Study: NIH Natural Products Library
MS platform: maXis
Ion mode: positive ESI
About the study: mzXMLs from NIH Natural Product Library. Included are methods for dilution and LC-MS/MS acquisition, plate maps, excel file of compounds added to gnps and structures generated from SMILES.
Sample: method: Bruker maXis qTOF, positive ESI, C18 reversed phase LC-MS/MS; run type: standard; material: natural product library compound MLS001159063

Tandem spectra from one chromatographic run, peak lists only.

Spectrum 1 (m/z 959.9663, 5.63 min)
s [> 33 %]: m/z 437.198	240.926	224.998	480.125	494.178	120.110	670.658
m [8–33 %]: m/z 350.918	197.041	292.898	308.015	492.825	579.181	611.757	551.293	648.921	943.516	401.125

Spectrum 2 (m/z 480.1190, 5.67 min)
s [> 33 %]: m/z 253.085	166.044	246.101	409.174	458.235	99.002	221.143	445.269	130.065	95.934	179.091	182.073	325.843	195.078	222.002	269.925	323.047
m [8–33 %]: m/z 167.084

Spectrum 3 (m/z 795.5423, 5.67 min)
s [> 33 %]: m/z 795.546
m [8–33 %]: m/z 573.081	195.040	407.887	436.190	662.837	158.963	517.730	342.082	533.049	236.780	344.125	381.026	385.878
w [≤ 8 %]: m/z 487.344	301.172	509.552	285.698

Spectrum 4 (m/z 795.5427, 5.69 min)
s [> 33 %]: m/z 795.539
m [8–33 %]: m/z 590.753	459.138	792.586	732.072	329.236	765.703	647.057	668.053	417.839	621.752	764.377	128.959	381.302	435.172	443.838	469.936	227.111

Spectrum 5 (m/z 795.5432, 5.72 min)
s [> 33 %]: m/z 795.543
m [8–33 %]: m/z 133.987	308.948	107.963	425.839	243.144	514.248	550.275	748.061	407.955	446.274	158.956	227.288
w [≤ 8 %]: m/z 242.201	505.033	531.827	568.763	117.088

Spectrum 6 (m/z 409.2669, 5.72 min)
s [> 33 %]: m/z 237.148	323.129	161.060	105.032	256.902	178.022	316.155	241.882	323.226	320.908	407.184	286.166	320.255	344.125	236.165	301.065

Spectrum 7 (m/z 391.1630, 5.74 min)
s [> 33 %]: m/z 182.118	122.097
m [8–33 %]: m/z 183.122	123.102
w [≤ 8 %]: m/z 127.063	152.065	210.056	166.085	96.084	222.114	107.071	153.080	120.077	138.050	150.090	223.068	125.099	177.977

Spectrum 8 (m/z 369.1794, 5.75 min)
s [> 33 %]: m/z 182.115	168.105
m [8–33 %]: m/z 122.096	157.097	310.165	124.111	183.118	170.105	138.055	292.153	107.077	150.086	152.105	168.079	123.097	141.956	282.267	118.985

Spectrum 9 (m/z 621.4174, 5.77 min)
s [> 33 %]: m/z 621.413	199.097	305.213	311.130	454.302	183.118	249.067	305.954
m [8–33 %]: m/z 176.091	339.129	258.915	437.704	289.157	461.821	235.129	452.806	391.202	506.040

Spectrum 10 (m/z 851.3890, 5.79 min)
s [> 33 %]: m/z 437.193	438.200	226.950	268.864
m [8–33 %]: m/z 326.778	366.288	367.279	438.327	465.176	437.267	379.152	439.197	309.988	377.054	722.208	339.925	364.256	579.162

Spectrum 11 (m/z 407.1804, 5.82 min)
s [> 33 %]: m/z 133.061	166.974	290.180	132.102	148.113	285.796	250.174	134.065	213.887	224.921	363.228	317.227	313.210	298.209	146.861
m [8–33 %]: m/z 118.040	373.711	129.063

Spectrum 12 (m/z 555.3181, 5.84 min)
s [> 33 %]: m/z 289.152	522.309	233.087	290.157	264.868	201.810	344.834	120.962	177.036	97.100	172.092	233.110	521.237	235.108	290.187	225.934	323.176	376.796

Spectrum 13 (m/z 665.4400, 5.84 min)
s [> 33 %]: m/z 500.744	286.914	479.267	251.009	570.849	607.454	128.948	335.230	488.105	527.229	321.207	556.723	308.889	369.143	431.671	435.180	459.668	489.051

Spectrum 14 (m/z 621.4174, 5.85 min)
s [> 33 %]: m/z 621.425
m [8–33 %]: m/z 432.374	307.171	241.978	554.875	257.885	581.066	392.869	310.876	433.194	274.101	374.909	390.164	396.832	461.098	596.646	213.113	619.413

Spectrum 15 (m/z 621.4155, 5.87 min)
s [> 33 %]: m/z 621.417	223.886
m [8–33 %]: m/z 619.418	243.939	440.236	226.898	364.910	388.095	298.969	527.037	256.950	381.971	455.840	263.228	240.908	366.368	227.042	330.259

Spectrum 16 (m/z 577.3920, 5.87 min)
s [> 33 %]: m/z 577.391
m [8–33 %]: m/z 575.590	238.926	307.237	310.957	423.145	417.254	220.918	446.917	575.399	566.795	129.983	573.334	407.807	368.932	544.330	190.096	383.821

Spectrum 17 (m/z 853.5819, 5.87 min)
s [> 33 %]: m/z 853.590
m [8–33 %]: m/z 538.388	518.790	718.101	773.440	151.088	337.105	631.188	770.763	627.777	130.961	544.808	810.636	309.975	287.889	328.039	619.284	782.316

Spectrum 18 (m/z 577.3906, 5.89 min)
s [> 33 %]: m/z 577.388	453.111	117.058	123.042	199.088	343.132	363.843	175.142	287.085
m [8–33 %]: m/z 433.281	189.005	250.177	307.858	476.091	251.078	475.757	551.312	253.877

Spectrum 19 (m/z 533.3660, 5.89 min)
s [> 33 %]: m/z 533.368
m [8–33 %]: m/z 361.133	294.027	155.988	432.912	216.980	454.807	278.857	517.494	530.777	288.906	399.163	416.664	432.271	312.306
w [≤ 8 %]: m/z 127.830

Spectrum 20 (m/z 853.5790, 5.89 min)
s [> 33 %]: m/z 853.591
m [8–33 %]: m/z 275.021	214.860	438.192	311.919	395.216	363.930	456.966	674.711	315.002	599.055	646.066	267.098	565.086	437.771	291.178	459.804	551.131

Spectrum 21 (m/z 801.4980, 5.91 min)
s [> 33 %]: m/z 801.495	650.418	267.133
m [8–33 %]: m/z 595.319	501.911	595.800	213.017	303.019	331.171	453.115	605.723	171.065	357.154	428.723	626.670	407.177	435.172	527.256

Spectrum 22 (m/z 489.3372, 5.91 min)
s [> 33 %]: m/z 489.332
m [8–33 %]: m/z 201.025	293.959	110.072	218.137	386.125	313.073	213.898	300.917	439.192	282.882	132.993	464.545	383.170	165.814	321.118	280.014	438.158

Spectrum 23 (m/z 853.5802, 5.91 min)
s [> 33 %]: m/z 853.580	226.952
m [8–33 %]: m/z 338.774	218.046	361.084	808.993	455.865	423.730	487.937	194.132	660.692	570.768	654.098	649.054	407.183	748.824	128.948	667.015

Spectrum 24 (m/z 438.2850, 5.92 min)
s [> 33 %]: m/z 243.945	117.069	220.939	195.076	357.139	323.104	423.288	193.129	267.075	392.313	367.187	192.872	392.660	398.090
m [8–33 %]: m/z 383.170

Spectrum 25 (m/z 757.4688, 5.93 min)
s [> 33 %]: m/z 757.468
m [8–33 %]: m/z 243.122	259.136	419.475	755.613	415.105	331.176	634.907	478.957	306.124	400.141	716.836	431.306	270.871	490.882
w [≤ 8 %]: m/z 158.963	361.984	252.995

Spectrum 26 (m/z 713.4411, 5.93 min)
s [> 33 %]: m/z 713.444
m [8–33 %]: m/z 133.987	488.205	293.897	317.947	430.277
w [≤ 8 %]: m/z 408.988	567.073	201.107	287.144	501.148	656.069	162.886	199.096	331.167	354.836	259.107	316.190

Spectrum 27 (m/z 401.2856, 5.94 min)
s [> 33 %]: m/z 401.290	283.265	310.314
m [8–33 %]: m/z 119.086	385.772	226.161	359.150	284.041	283.787

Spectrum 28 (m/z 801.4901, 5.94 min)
s [> 33 %]: m/z 801.488	227.960	396.756	107.971	407.187
m [8–33 %]: m/z 157.081	415.880	319.956	367.145	245.137	611.201	466.795	735.365	226.961	522.263	384.792	538.392	314.906

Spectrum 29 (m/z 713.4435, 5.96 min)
s [> 33 %]: m/z 713.442
m [8–33 %]: m/z 688.872	198.210	245.043	704.928	226.949	537.445	397.153	287.143	648.409	655.763	407.171	627.392	215.090	392.991	580.647	562.089	158.963

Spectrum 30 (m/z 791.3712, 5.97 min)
s [> 33 %]: m/z 407.180
m [8–33 %]: m/z 408.184	409.188
w [≤ 8 %]: m/z 196.075	320.184	226.949	280.214	135.005	460.888	220.031	389.931	390.655	410.854	266.795	337.207	284.955	322.846	396.653

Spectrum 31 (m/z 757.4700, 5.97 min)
s [> 33 %]: m/z 500.801	359.195	408.193	486.197	132.991	236.094	314.980	350.918	365.199	616.304	315.185	546.788	672.334	407.192	288.152	373.157	576.951	407.103

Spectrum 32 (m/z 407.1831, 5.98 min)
s [> 33 %]: m/z 407.183
m [8–33 %]: m/z 185.026	292.793	174.984	148.094	154.041	308.242	273.100	156.110	134.903	183.050	190.909	241.199	145.010	405.158	136.926	127.054	135.074

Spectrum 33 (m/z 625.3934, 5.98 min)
s [> 33 %]: m/z 625.390
m [8–33 %]: m/z 243.122	623.404	126.069
w [≤ 8 %]: m/z 232.090	530.708	171.062	588.685	302.161	275.097	408.184	471.127	111.041	202.082	216.108	391.229	492.746	331.160

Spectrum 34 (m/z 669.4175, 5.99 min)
s [> 33 %]: m/z 669.421
m [8–33 %]: m/z 407.183	596.184	311.300	246.098	667.302	259.896	474.771	338.107	383.899	505.212
w [≤ 8 %]: m/z 298.749	193.046	472.078	335.218	667.599	371.157	413.975

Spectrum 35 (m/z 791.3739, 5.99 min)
s [> 33 %]: m/z 407.180
m [8–33 %]: m/z 408.187	130.990	679.932	248.059	371.162	570.972	235.917	502.500	410.342	611.842	683.997	289.150	661.065	291.945	497.764	428.006	335.660

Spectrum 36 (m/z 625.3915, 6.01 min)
s [> 33 %]: m/z 625.389
m [8–33 %]: m/z 111.041	437.067	274.988	389.165	155.010	371.168	243.122	303.137	354.128	375.186	563.104	171.057	257.147	219.860	279.169	222.919	326.364

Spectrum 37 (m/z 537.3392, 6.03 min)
s [> 33 %]: m/z 537.340
m [8–33 %]: m/z 156.076	199.096
w [≤ 8 %]: m/z 186.093	418.750	127.036	438.891	395.489	465.241	425.220	392.474	184.101	428.879	234.818	399.170	171.093	401.723	431.529

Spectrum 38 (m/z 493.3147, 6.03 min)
s [> 33 %]: m/z 493.310
m [8–33 %]: m/z 401.171
w [≤ 8 %]: m/z 142.058	239.865	167.051	381.184	448.032	133.062	171.061	491.685	283.894	402.174	227.117	383.164	230.117	243.131	365.374	403.173

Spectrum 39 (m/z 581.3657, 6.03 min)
s [> 33 %]: m/z 581.371	247.248	471.360	541.106	330.921	227.081	230.105	107.965
m [8–33 %]: m/z 331.167	199.090	420.177	497.519	240.827	315.182	372.158	213.116	225.076	225.052

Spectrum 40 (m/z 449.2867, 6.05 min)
s [> 33 %]: m/z 449.289
m [8–33 %]: m/z 337.172	324.020	240.989	181.944	378.354	145.079	149.023	405.094	399.091	111.039	187.018	215.146	366.143	177.049	369.139	442.141	220.052

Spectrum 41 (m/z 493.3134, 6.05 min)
s [> 33 %]: m/z 493.312
m [8–33 %]: m/z 295.028	173.106	371.163	230.114	403.169	375.201	387.150	405.130	178.006	222.046	357.161	252.774	255.001	300.885	383.080	358.136	199.099

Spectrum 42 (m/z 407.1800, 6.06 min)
s [> 33 %]: m/z 405.260	133.066
m [8–33 %]: m/z 405.202	283.271	330.071	171.057	361.174	278.836	332.745	128.946	197.060	348.146	134.065	351.899	389.201	260.008	293.144	258.989

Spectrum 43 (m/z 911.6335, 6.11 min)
s [> 33 %]: m/z 911.645	371.161	128.959	130.995	584.058	411.956	421.227	719.034	518.119	373.153	842.321	428.093	695.082	226.949	424.316	581.094	827.524	343.748

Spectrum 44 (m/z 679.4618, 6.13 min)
s [> 33 %]: m/z 679.467
m [8–33 %]: m/z 228.956	292.823	371.155	326.885	421.238	516.728	357.152	161.019	632.256	333.191	343.130	353.154	138.055	355.120	422.251	554.601	132.986

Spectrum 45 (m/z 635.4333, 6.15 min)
s [> 33 %]: m/z 635.438
m [8–33 %]: m/z 420.197	241.173	479.697	342.840	271.146	470.962	563.443	165.086	419.157	524.999	250.189	340.225	385.275	421.226	497.088	226.942	633.333

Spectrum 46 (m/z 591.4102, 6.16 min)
s [> 33 %]: m/z 591.408
m [8–33 %]: m/z 194.048	546.647	523.109	365.149	266.925	337.115	200.931	267.159	466.201	582.273	395.163	371.157	269.875	310.857	315.203	444.961	532.951

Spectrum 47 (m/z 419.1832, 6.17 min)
s [> 33 %]: m/z 419.180
m [8–33 %]: m/z 133.064	224.998	157.069	246.107	321.136	134.977	305.154	416.302	105.038	107.079	286.108	149.016	243.125	337.215	303.099	234.928	284.888

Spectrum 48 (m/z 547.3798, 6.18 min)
s [> 33 %]: m/z 547.380
m [8–33 %]: m/z 225.106	383.918	357.147	531.129	298.274	417.196	116.931	173.059	405.153	161.895	443.771	219.774	439.150	258.912	340.979	490.133	428.982

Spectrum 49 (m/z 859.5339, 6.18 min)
s [> 33 %]: m/z 859.538	371.161	373.980	267.140	820.667	158.960	465.802
m [8–33 %]: m/z 570.786	148.033	470.117	565.019	380.929	643.795	660.747	425.288	701.814	268.945	461.192

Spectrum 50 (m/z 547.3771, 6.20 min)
s [> 33 %]: m/z 547.373	366.146	387.173	436.962	316.862	377.815	269.980	335.856	284.232	394.894	329.138	344.866	356.119	357.153	358.252
m [8–33 %]: m/z 226.909	285.280	499.407

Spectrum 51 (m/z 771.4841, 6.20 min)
s [> 33 %]: m/z 771.486
m [8–33 %]: m/z 199.124	463.232	345.236	507.302	317.192	371.147	232.096	112.048	371.172	372.157	713.328	419.226	626.848	727.737	394.321	415.798	457.233

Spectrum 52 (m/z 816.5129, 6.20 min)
s [> 33 %]: m/z 816.512	392.119	507.261	276.124	480.268	720.314	422.133	394.851	357.130	382.001	812.271	812.901	395.314	205.000	439.157	663.230
m [8–33 %]: m/z 428.883	343.139

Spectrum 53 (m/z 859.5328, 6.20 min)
s [> 33 %]: m/z 357.138	181.971	418.852	605.055	371.165	150.970	616.047	491.076	372.169	371.221	445.835	158.960	720.346	517.751	565.112	847.265	614.008	655.772

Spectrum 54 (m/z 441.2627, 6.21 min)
s [> 33 %]: m/z 371.162	240.873	357.139	376.192	170.089	199.091	345.169	214.128	365.136	140.048	200.103	372.170	326.234
m [8–33 %]: m/z 314.387	322.910	207.012	323.225	319.208

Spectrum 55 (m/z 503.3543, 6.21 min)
s [> 33 %]: m/z 503.353
m [8–33 %]: m/z 419.728	107.085	358.162	472.652	236.036	437.141	468.293	242.920	305.136	424.188	269.026	350.146	415.185	442.152	384.139	372.165	461.140

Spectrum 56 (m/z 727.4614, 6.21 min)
s [> 33 %]: m/z 727.456
m [8–33 %]: m/z 372.165	295.147	371.154	642.330	331.178	635.067	655.319	457.161	482.860	155.067	655.370	241.065	436.035	463.223	682.372	128.043	558.635

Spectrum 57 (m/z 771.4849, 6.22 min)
s [> 33 %]: m/z 771.484
w [≤ 8 %]: m/z 271.165	685.371	199.094	171.077	205.077	713.599	155.077	215.085	443.669	521.884	350.858	273.116	142.953	226.947	371.157	689.414	244.122

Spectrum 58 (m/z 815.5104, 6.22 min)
s [> 33 %]: m/z 815.517
m [8–33 %]: m/z 158.973	180.920	629.996	261.139	576.075	615.340	259.116	419.190	316.037	371.161	408.095	729.440	641.473	246.094	405.161	107.973	467.280

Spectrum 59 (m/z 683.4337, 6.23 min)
s [> 33 %]: m/z 683.434
m [8–33 %]: m/z 171.062	287.156	141.053	186.080	317.177	575.321	673.991	197.082	107.081	348.164	220.025	310.840	440.815	314.129	403.108	335.119	155.072

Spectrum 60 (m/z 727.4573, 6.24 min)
s [> 33 %]: m/z 727.463
m [8–33 %]: m/z 641.352
w [≤ 8 %]: m/z 243.121	199.098	170.091	345.196	185.072	317.164	546.695	262.927	451.096	331.171	642.346	155.149	668.444	215.086	246.110	540.023

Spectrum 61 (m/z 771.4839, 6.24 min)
s [> 33 %]: m/z 771.482
m [8–33 %]: m/z 172.086	200.098	372.164	375.211	380.975	332.175	349.157	357.150	464.223	315.175	371.164	693.073	271.146	295.089	592.443	627.218	322.857

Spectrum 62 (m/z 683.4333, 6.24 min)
s [> 33 %]: m/z 683.434
m [8–33 %]: m/z 597.332	598.328	391.198
w [≤ 8 %]: m/z 156.068	429.287	369.188	282.056	593.281	419.227	155.074	244.134	199.093	651.403	393.216	611.359	557.293	640.336

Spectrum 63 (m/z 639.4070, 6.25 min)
s [> 33 %]: m/z 639.403
m [8–33 %]: m/z 145.975	129.131	491.372	141.058	600.609	199.093	184.107	243.137	158.960	171.064	288.142	474.329	272.153	230.111	271.149	301.165	215.093

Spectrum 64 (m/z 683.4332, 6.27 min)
s [> 33 %]: m/z 683.437
w [≤ 8 %]: m/z 419.240	597.332	216.097	435.236	394.816	215.089	156.079	478.091	639.369	199.092	500.801	467.479	400.890	411.161	533.471	578.621	665.524

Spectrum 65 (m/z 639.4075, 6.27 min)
s [> 33 %]: m/z 639.409
m [8–33 %]: m/z 553.302	361.192	582.328	184.109	371.160
w [≤ 8 %]: m/z 141.056	128.962	362.194	298.993	375.201	133.085	156.074	253.994	315.186	173.077	199.095	420.239

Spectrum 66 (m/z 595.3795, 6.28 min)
s [> 33 %]: m/z 595.381
m [8–33 %]: m/z 317.115	215.086	287.153	358.724	243.119	171.070	199.099	248.894	252.777	331.178	133.087	271.163	227.123	347.168	524.280	219.161	229.146

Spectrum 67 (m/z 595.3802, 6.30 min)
s [> 33 %]: m/z 595.384
w [≤ 8 %]: m/z 509.276	183.102	510.270	243.120	317.117	469.240	272.071	578.506	230.117	270.033	171.063	493.046	560.628	331.171	318.125	560.576	158.958

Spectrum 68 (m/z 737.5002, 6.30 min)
s [> 33 %]: m/z 737.499
m [8–33 %]: m/z 265.951	689.730	329.254	711.810	103.960	656.238	335.178
w [≤ 8 %]: m/z 303.099	337.131	411.105	224.918	408.389	477.508	713.139	371.159	389.099	392.869

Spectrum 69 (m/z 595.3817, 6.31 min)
s [> 33 %]: m/z 595.382
w [≤ 8 %]: m/z 509.271	510.274	155.067	171.064	215.092	470.244	469.243	184.104	243.124	536.118	127.039	426.155	518.395	303.147	423.325	142.056	321.971

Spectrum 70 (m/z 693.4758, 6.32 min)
s [> 33 %]: m/z 693.477
w [≤ 8 %]: m/z 371.164	119.086	333.231	303.993	632.097	417.953	489.230	301.141	518.508	577.348	413.274	451.147	184.066	297.937	467.165	553.969	355.230

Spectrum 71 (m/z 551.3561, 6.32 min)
s [> 33 %]: m/z 551.355
m [8–33 %]: m/z 465.246	156.076
w [≤ 8 %]: m/z 111.045	466.226	303.140	171.064	186.089	271.156	337.909	217.065	98.033	199.096	287.139	479.288	248.743	312.787	211.098

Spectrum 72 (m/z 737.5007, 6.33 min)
s [> 33 %]: m/z 737.501
m [8–33 %]: m/z 135.000	371.168	558.076	331.874	400.201	448.235	461.169	434.835	260.946	387.115	101.852	311.936	408.349	569.327	288.913	372.162	460.175

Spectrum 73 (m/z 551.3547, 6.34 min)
s [> 33 %]: m/z 551.355
m [8–33 %]: m/z 465.243
w [≤ 8 %]: m/z 215.093	199.092	156.077	111.039	171.060	466.287	112.048	188.066	467.250	484.118	466.240	472.821	157.074	316.041	479.263	216.089

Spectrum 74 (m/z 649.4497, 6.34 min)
s [> 33 %]: m/z 649.450
w [≤ 8 %]: m/z 419.176	487.272	250.173	226.939	315.199	622.550	621.691	351.843	170.095	264.122	584.316	637.517	538.987	634.195	397.188	611.338	350.757
